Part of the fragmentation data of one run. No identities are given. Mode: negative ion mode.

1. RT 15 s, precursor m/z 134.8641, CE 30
134.8643:999 134.8940:54

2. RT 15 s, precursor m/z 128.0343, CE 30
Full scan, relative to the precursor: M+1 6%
128.0342:999 100.4640:21 77.1427:20 82.7334:20 74.4076:19 68.5312:18 117.8373:18 62.2161:17 69.2438:17

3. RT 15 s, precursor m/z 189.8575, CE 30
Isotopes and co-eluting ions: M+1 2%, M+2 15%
143.8642:999 161.8749:486 61.9870:173 189.8575:148 101.9506:28

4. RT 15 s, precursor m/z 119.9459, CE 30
61.9871:999 84.3721:36 51.2232:35 104.1902:35 89.9642:35 89.6408:32

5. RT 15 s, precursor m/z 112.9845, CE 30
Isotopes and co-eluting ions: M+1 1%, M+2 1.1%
68.9942:999 83.2089:697 67.6885:597

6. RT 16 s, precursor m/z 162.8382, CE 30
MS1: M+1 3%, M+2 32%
162.8383:999 61.9871:94

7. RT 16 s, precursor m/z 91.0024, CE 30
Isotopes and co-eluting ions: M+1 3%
51.1697:999

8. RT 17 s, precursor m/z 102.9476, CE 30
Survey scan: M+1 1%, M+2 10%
87.9241:999 62.4459:565

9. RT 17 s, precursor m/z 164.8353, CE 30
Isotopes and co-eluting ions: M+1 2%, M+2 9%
164.8354:999 121.0279:43 61.9870:30 75.0073:6 62.0867:5

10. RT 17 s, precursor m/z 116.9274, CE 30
116.9274:999 99.9248:167 73.0283:80

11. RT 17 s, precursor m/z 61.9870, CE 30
61.9870:999

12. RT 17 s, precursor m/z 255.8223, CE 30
219.8453:999 255.8220:46

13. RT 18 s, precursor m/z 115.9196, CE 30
115.9196:999 51.8892:857 59.7871:775 113.6660:764 110.2845:723

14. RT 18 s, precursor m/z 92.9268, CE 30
92.9270:999 78.6864:117

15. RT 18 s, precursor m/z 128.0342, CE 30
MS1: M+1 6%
128.0342:999 82.0285:21 115.8466:18 64.9440:18

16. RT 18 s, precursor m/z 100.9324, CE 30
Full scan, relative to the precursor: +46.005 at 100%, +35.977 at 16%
100.9324:999 73.0281:53 59.0125:30 53.9291:28

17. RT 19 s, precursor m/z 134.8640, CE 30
134.8643:999 134.8936:81

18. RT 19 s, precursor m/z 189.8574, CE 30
143.8642:999 161.8749:499 61.9870:163 189.8577:150 101.9506:23

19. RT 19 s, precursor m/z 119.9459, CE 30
61.9870:999 119.9464:31 79.8985:31 92.9576:28 68.9312:25

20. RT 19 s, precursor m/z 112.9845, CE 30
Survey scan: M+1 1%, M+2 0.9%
68.9945:999 108.9600:710 70.5869:665 77.1259:647 50.3110:644 54.2637:611 69.5641:580

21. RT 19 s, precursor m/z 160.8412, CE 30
160.8413:999 73.0281:16

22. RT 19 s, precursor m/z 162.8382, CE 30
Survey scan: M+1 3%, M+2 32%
162.8383:999 61.9870:119

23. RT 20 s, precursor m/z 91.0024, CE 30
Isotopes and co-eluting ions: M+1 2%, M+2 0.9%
68.9149:999 68.0089:894 68.7546:827 74.3189:774

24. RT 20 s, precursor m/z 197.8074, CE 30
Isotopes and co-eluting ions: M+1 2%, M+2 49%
197.8075:999 162.8383:892 160.8413:322 153.8990:60 141.9115:47 61.9869:42 103.9189:25 123.9006:19

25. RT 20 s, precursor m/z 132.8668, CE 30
132.8669:999 115.0024:61 71.0126:22 88.8651:9 51.0358:9

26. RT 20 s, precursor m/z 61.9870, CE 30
61.9870:999

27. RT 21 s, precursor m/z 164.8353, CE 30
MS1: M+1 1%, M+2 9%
164.8355:999 121.0283:49 61.9870:30

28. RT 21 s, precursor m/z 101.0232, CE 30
73.0284:999 101.0229:951 91.9545:888

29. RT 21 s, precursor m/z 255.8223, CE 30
219.8452:999 255.8219:39

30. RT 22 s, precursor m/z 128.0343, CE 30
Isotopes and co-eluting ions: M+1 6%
128.0343:999 82.0285:28 53.1566:23 116.1685:22 103.9549:21 61.8429:21 67.2079:19

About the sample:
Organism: Arabidopsis thaliana
MS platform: Thermo Q Exactive HF hybrid Orbitrap
Preparation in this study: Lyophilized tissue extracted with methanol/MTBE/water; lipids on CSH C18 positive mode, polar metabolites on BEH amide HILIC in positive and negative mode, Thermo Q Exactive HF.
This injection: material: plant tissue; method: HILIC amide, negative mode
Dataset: Arabidopsis Nit1 knockout metabolomics
Accession: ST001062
